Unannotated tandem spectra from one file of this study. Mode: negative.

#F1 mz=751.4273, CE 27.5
strong (>30%): 223.134 309.207
medium (5-30%): 59.013 71.013 195.138 197.118 205.123 224.137 253.093 291.197 459.224
weak (<5%): 69.033 89.023 97.028 101.023 111.081 113.023 161.045 165.128 167.107 169.123 174.016 179.143 211.133 235.083 292.200 310.211

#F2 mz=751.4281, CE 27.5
strong (>30%): 223.134 309.207
medium (5-30%): 59.013 71.013 174.016 195.138 197.118 205.123 211.134 224.137 253.093 291.197 310.211 459.224
weak (<5%): 69.033 89.023 97.028 101.023 111.080 112.987 161.045 167.107 171.102 175.024 179.143 209.118 235.082 293.212

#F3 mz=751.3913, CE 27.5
strong (>30%): 112.987 174.016 175.024
medium (5-30%): 59.013 71.013 72.992 75.008 78.958 83.013 87.008 99.008 115.003 142.998 173.009 194.936 197.118 211.133 263.129 291.197 309.208 431.026 633.363 751.394
weak (<5%): 85.028 111.008 223.134 371.006 691.370

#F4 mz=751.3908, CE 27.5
strong (>30%): 112.987 174.016 223.134
medium (5-30%): 59.013 71.013 72.992 75.008 78.958 83.012 87.008 99.008 109.065 115.003 142.998 173.008 175.024 197.118 207.102 211.133 224.137 225.113 289.180 290.186 291.194 293.212 309.206 691.363 751.392

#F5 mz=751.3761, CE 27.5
strong (>30%): 59.013 61.987 293.212 397.135 415.146
medium (5-30%): 71.013 85.028 89.023 101.023 113.023 113.096 119.034 125.023 171.102 211.134 235.082 275.201 294.215 398.137
weak (<5%): 73.028 87.007 97.028 161.044 179.056 185.118 235.170 253.092 691.354

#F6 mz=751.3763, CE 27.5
strong (>30%): 59.013 61.987 71.013 85.028 89.023 101.023 113.023 647.366 665.375 751.377
medium (5-30%): 72.992 73.028 83.013 87.008 96.959 99.008 119.034 125.023 161.045 169.123 197.118 209.117 485.312 503.321 648.370 666.380 707.384 719.347

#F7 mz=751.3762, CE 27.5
strong (>30%): 59.013 61.987 71.013 293.213 397.135
medium (5-30%): 73.028 75.008 80.964 83.013 85.028 87.008 89.023 96.959 101.023 111.044 113.023 121.028 171.102 181.086 199.097 209.118 211.133 235.170 275.202 415.146 693.225 733.248 733.375

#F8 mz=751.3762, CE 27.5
strong (>30%): 59.013 71.013 89.023 101.023 293.212 397.135 415.146
medium (5-30%): 61.987 85.028 87.008 113.024 119.034 125.023 143.034 161.045 179.055 235.083 235.170 275.202 294.215 398.138
weak (<5%): 73.028 83.013 97.028 171.102 209.118 211.134 416.149

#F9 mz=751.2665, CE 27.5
strong (>30%): 71.013 85.028 113.023 267.072 751.266
medium (5-30%): 57.033 59.013 72.992 75.008 87.008 89.023 95.013 96.959 99.008 189.128 207.139 249.061 439.198 575.233
weak (<5%): 80.025 99.044 101.023 115.002 119.049 129.018 175.024 251.129 268.075

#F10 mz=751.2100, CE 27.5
strong (>30%): 59.013 71.013 85.028 113.023 119.049 145.029 163.039 249.062 267.072 413.109 575.162 751.199
medium (5-30%): 72.992 75.008 87.007 89.023 99.008 99.044 117.034 134.036 160.016 161.024 175.039 193.050 237.077 277.057 337.079 395.098

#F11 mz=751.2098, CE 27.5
strong (>30%): 59.013 71.013 85.028 113.023 119.049 145.028 163.039 267.072 413.110 575.162
medium (5-30%): 72.992 75.008 87.008 89.023 96.959 99.008 115.003 117.034 134.036 160.016 161.023 175.039 193.050 249.062 251.130 277.056 337.077 395.096

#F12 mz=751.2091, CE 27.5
strong (>30%): 119.049 145.029 160.016 163.039 267.072 751.209
medium (5-30%): 59.013 71.013 72.992 75.008 85.028 87.007 95.013 96.959 99.008 113.023 117.033 132.020 134.036 161.024 175.039 193.050 237.077 249.061 323.077 337.092 413.109 575.163

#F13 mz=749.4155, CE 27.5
strong (>30%): 80.964 749.415
medium (5-30%): 71.013 78.985 79.956 94.980 148.990 152.985 164.986 225.007
weak (<5%): 85.028 87.007 96.959 97.028 101.023 106.980 122.974 125.023 134.975 136.991 206.996 211.133 255.232 493.175

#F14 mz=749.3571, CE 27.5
strong (>30%): 59.013 71.013 137.024 291.197 397.135 415.147
medium (5-30%): 61.987 72.992 73.028 75.008 83.012 85.028 87.008 89.023 101.023 109.028 113.024 119.034 125.023 165.128 181.086 211.133 235.082 247.206 292.200 313.109 387.111 689.341

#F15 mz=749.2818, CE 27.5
strong (>30%): 209.118 211.134 602.216 749.282
medium (5-30%): 59.013 61.987 71.012 75.007 89.023 101.023 109.028 227.129 291.197 295.024 397.134 415.146 453.192 545.183 603.224 689.345
weak (<5%): 78.958 80.964 85.028 96.959 113.023 121.028 175.003 271.024

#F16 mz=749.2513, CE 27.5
strong (>30%): 59.013 71.013 85.028 113.023 267.072 749.251
medium (5-30%): 72.992 75.008 87.007 88.987 89.023 95.013 96.959 99.008 119.049 161.133 187.112 205.070 205.123 249.061 573.217
weak (<5%): 57.033 73.028 103.002 115.002 117.018 437.179 481.170

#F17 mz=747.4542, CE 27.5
strong (>30%): 209.118 255.233 715.427 747.454
medium (5-30%): 59.012 71.013 72.992 75.007 85.028 87.008 95.013 99.008 113.023 256.236 716.430
weak (<5%): 57.033 89.023 103.002 115.002 117.018 163.112 165.128 175.024 210.121 227.129 249.063 505.301

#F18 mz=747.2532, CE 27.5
strong (>30%): 59.013 596.190 597.202 601.230 612.187 655.203 672.209 673.213
medium (5-30%): 88.987 233.118 251.129 277.218 495.167 497.220 523.161 526.148 541.209 569.171 602.236 613.190 614.201 628.182 631.239 656.204 657.220 687.231 688.229 747.256

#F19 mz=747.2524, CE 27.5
strong (>30%): 59.013 614.202 747.252
medium (5-30%): 512.133 526.150 615.205 646.191 687.230
weak (<5%): 80.964 455.173 473.183 513.136 527.153 601.193 647.192

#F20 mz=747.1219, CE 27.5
strong (>30%): 59.013 271.025 299.020
medium (5-30%): 65.002 71.013 93.033 119.049 137.023 151.003 155.035 163.039 173.045 175.039 178.998 190.027 199.039 205.050 215.056 243.030 300.026 319.079 367.104 447.093 531.149 687.189
weak (<5%): 107.013 134.036 193.050

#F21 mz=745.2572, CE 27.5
strong (>30%): 181.086 199.097
medium (5-30%): 57.033 59.013 69.033 71.012 85.028 89.023 101.023 111.044 113.023 125.096 153.018 168.042 169.086 183.066 285.041 459.149 519.171 627.304
weak (<5%): 67.054 73.028 88.987 99.008 182.089 205.050 300.027 329.160

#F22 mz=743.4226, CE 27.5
strong (>30%): 59.013 169.123 171.102 743.422
medium (5-30%): 61.987 71.012 101.023 170.126 213.112 253.092 293.213
weak (<5%): 78.958 85.028 87.008 89.023 113.024 151.112 172.106 195.138 197.118 211.135 231.124 275.201 309.209 467.216 496.045 507.272 725.411

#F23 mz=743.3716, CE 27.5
strong (>30%): 743.369
medium (5-30%): 59.013 71.013 72.992 75.007 85.028 87.008 89.023 99.008 113.023 125.023 149.995 168.006 313.238 331.249 367.103 493.301
weak (<5%): 57.033 95.013 101.023 124.016 169.013 175.039 190.027 205.050 249.061 327.123 329.233

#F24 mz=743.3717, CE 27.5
strong (>30%): 743.371
medium (5-30%): 59.013 71.013 75.008 85.028 87.008 89.023 99.008 101.024 113.023 313.239 331.249 493.302
weak (<5%): 57.033 72.992 73.028 95.013 146.036 164.047 169.013 190.027 205.050 223.061 249.061 265.072 295.227 329.233 367.103

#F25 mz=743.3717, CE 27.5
strong (>30%): 743.371
medium (5-30%): 59.013 71.013 75.008 85.028 87.008 89.023 99.008 101.024 113.023 313.239 331.249 493.302
weak (<5%): 57.033 72.992 73.028 95.013 146.036 164.047 169.013 190.027 205.050 223.061 249.061 265.072 295.227 329.233 367.103

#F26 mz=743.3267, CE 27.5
strong (>30%): 309.207 397.135 415.146 743.328
medium (5-30%): 59.013 71.012 89.023 101.023 119.034 134.036 150.067 163.075 179.107 193.049 197.117 209.118 291.198 310.210 494.365 495.366 707.345
weak (<5%): 75.008 113.023 125.023 171.102 179.054 341.151 398.136

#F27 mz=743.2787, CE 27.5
strong (>30%): 71.013 743.274
medium (5-30%): 59.013 72.992 73.028 75.008 85.028 87.008 89.023 99.008 112.016 113.023 190.026 205.050 367.103
weak (<5%): 57.033 83.012 95.012 101.023 125.023 146.036 150.031 164.047 165.054 168.005 179.070 445.134 563.177

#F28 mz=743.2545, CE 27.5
strong (>30%): 150.031 160.016 165.055 175.039 179.034 194.058 209.081 337.093 533.166 743.260
medium (5-30%): 59.013 71.013 75.007 85.028 113.023 132.021 134.036 149.023 151.039 161.024 164.047 176.047 190.026 193.050 195.066 205.050 265.072 534.173

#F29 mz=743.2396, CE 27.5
strong (>30%): 125.023 149.995 168.006 743.241
medium (5-30%): 59.013 71.013 123.008 124.016 137.023 149.024 164.047 169.014 190.027 205.050 331.069 367.104 563.179
weak (<5%): 69.033 85.028 89.023 97.028 113.023 146.036 151.003 160.016 175.002 179.071 313.057

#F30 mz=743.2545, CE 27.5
strong (>30%): 150.031 160.016 165.055 175.039 179.034 194.058 209.081 337.093 533.166 743.260
medium (5-30%): 59.013 71.013 75.007 85.028 113.023 132.021 134.036 149.023 151.039 161.024 164.047 176.047 190.026 193.050 195.066 205.050 265.072 534.173

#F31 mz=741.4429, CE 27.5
strong (>30%): 59.013 71.013 113.023
medium (5-30%): 73.028 78.958 83.013 85.028 89.023 95.013 101.023 119.034 152.995 161.045 178.998 179.056 211.134 253.217 271.025 277.217 299.019 300.028 301.035 505.258 609.234 637.432
weak (<5%): 57.033 61.987 595.253

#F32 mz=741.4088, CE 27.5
strong (>30%): 185.118 741.409
medium (5-30%): 59.013 61.987 71.013 101.023 125.096 171.102 186.122 209.118 210.122 211.134 212.137 213.113 227.128 253.093 271.023 272.028 277.217 291.196 293.213 294.216 295.227 299.021 300.025 301.030 309.209 595.252

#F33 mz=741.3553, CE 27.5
strong (>30%): 741.356
medium (5-30%): 59.013 71.013 72.992 75.007 85.028 87.008 99.008 113.023 249.062 287.223 449.275
weak (<5%): 57.033 68.997 73.028 83.013 89.023 95.013 96.959 101.023 111.008 125.023 205.050 267.072 269.213 431.264 491.289 723.346

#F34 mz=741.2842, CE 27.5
strong (>30%): 59.013 71.013 741.288
medium (5-30%): 72.992 73.028 75.008 85.028 87.008 89.023 95.013 99.008 101.023 113.023 167.107 249.061 255.030 256.035 271.024 284.034 285.038 300.028
weak (<5%): 55.018 57.033 83.013 165.055 227.034 301.034 417.177

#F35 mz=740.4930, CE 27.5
strong (>30%): 61.987
medium (5-30%): 679.502 680.505
weak (<5%): 59.012

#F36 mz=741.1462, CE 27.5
strong (>30%): 121.028 165.019
medium (5-30%): 209.118 211.134 357.062
weak (<5%): 59.013 77.038 122.032 166.022 181.066 210.121 253.092 271.025 291.195 293.213 294.216 300.026 301.033 309.207 741.144

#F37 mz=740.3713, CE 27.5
strong (>30%): 61.987
medium (5-30%): 211.134
weak (<5%): 116.928 212.137 300.027 309.207

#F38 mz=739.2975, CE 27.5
strong (>30%): 271.025 300.028 301.035 739.298
medium (5-30%): 59.013 151.003 178.998 209.118 211.133 226.027 227.034 227.128 243.030 254.022 255.030 272.028 291.196 293.213 299.020 309.207
weak (<5%): 61.987 71.013 107.013 253.091 284.033 446.085 463.088 593.240

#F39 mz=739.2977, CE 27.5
strong (>30%): 211.134 271.025 299.020
medium (5-30%): 209.118 227.128 253.093 291.197 293.213 300.026 309.207 446.086 593.241 739.298
weak (<5%): 59.013 71.013 101.023 151.003 183.139 197.118 199.039 199.133 227.035 235.082 243.030 272.029 447.091

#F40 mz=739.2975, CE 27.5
strong (>30%): 593.240 739.297
medium (5-30%): 65.002 121.029 151.002 175.003 202.998 211.134 227.035 255.030 271.025 285.077 299.020 300.027 309.207 313.035 331.119 353.029 359.113 399.218 425.194 443.207 481.151 592.230 594.246
weak (<5%): 59.012 149.023 203.034

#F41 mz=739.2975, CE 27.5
strong (>30%): 61.987
medium (5-30%): 151.003 209.118 211.133 243.030 271.025 299.020 300.027 301.035 446.086 447.093 593.239 739.297
weak (<5%): 59.013 107.013 121.029 178.998 199.040 253.093 255.030 291.196 293.212 309.207 317.104 443.208 445.078 467.136 594.244

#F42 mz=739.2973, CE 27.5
strong (>30%): 255.030 593.240 739.297
medium (5-30%): 121.028 151.003 163.003 209.118 211.134 227.035 256.036 271.024 284.033 285.040 291.196 299.020 300.026 309.207 313.035 314.044 346.032 381.099 446.086 524.168 592.233 594.243
weak (<5%): 59.012 189.990 293.212

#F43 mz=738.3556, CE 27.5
strong (>30%): 61.987
weak (<5%): 209.118 271.025 300.028 447.094

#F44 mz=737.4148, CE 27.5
strong (>30%): 80.964 737.415
medium (5-30%): 71.013 78.985 79.956 94.980 134.975 148.991 152.986 164.986 225.007 279.233
weak (<5%): 73.028 85.028 87.007 97.029 101.023 106.980 122.974 125.024 136.990 171.101 206.996 277.217 289.181 453.140

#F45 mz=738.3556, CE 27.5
strong (>30%): 61.987

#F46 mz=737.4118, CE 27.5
strong (>30%): 197.118 277.217 737.413
medium (5-30%): 59.013 61.987 71.013 101.023 179.107
weak (<5%): 69.033 71.049 89.023 113.023 151.112 153.127 161.096 198.121 241.108 253.093 278.221 299.020 477.198

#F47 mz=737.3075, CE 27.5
strong (>30%): 80.964 737.306
medium (5-30%): 61.987 71.013 78.985 79.956 94.980 134.975 148.990 152.985 164.986 183.139 209.118 225.007
weak (<5%): 59.013 73.028 85.028 87.007 96.959 101.023 106.980 122.975 125.023 151.003 178.999 206.996 211.133 293.213

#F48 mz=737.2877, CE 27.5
strong (>30%): 59.013 71.013 75.007 85.028 99.008 113.023 156.006 174.016 643.261 737.285
medium (5-30%): 72.992 87.008 89.023 96.959 101.023 111.008 113.995 119.049 129.019 130.998 163.039 175.023 206.043 331.068 557.213 617.243 644.265 705.261

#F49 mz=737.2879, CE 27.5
strong (>30%): 59.013 71.013 113.023 156.006 174.016 643.261
medium (5-30%): 72.992 75.007 85.028 87.008 89.023 96.959 99.008 101.023 111.008 113.995 119.049 157.013 163.039 175.024 206.042 300.029 327.124 339.124 617.244 644.261 645.235 705.257

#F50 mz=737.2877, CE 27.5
strong (>30%): 59.013 71.013 75.007 85.028 99.008 113.023 156.006 174.016 643.261 737.285
medium (5-30%): 72.992 87.008 89.023 96.959 101.023 111.008 113.995 119.049 129.019 130.998 163.039 175.023 206.043 331.068 557.213 617.243 644.265 705.261

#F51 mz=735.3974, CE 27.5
strong (>30%): 112.987 174.016
medium (5-30%): 59.013 61.987 71.013 72.992 87.008 99.008 111.008 115.003 142.998 173.009 175.024 211.134 217.004 223.133 293.213 675.376 735.390
weak (<5%): 78.958 83.013 85.028 174.991 183.137 248.169 289.178 643.198 675.217

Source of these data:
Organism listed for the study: Albizia julibrissin
Instrument: Q Exactive
Title: Reference metabolome of Albizia julibrissin, several tissues, redundant spectra removed
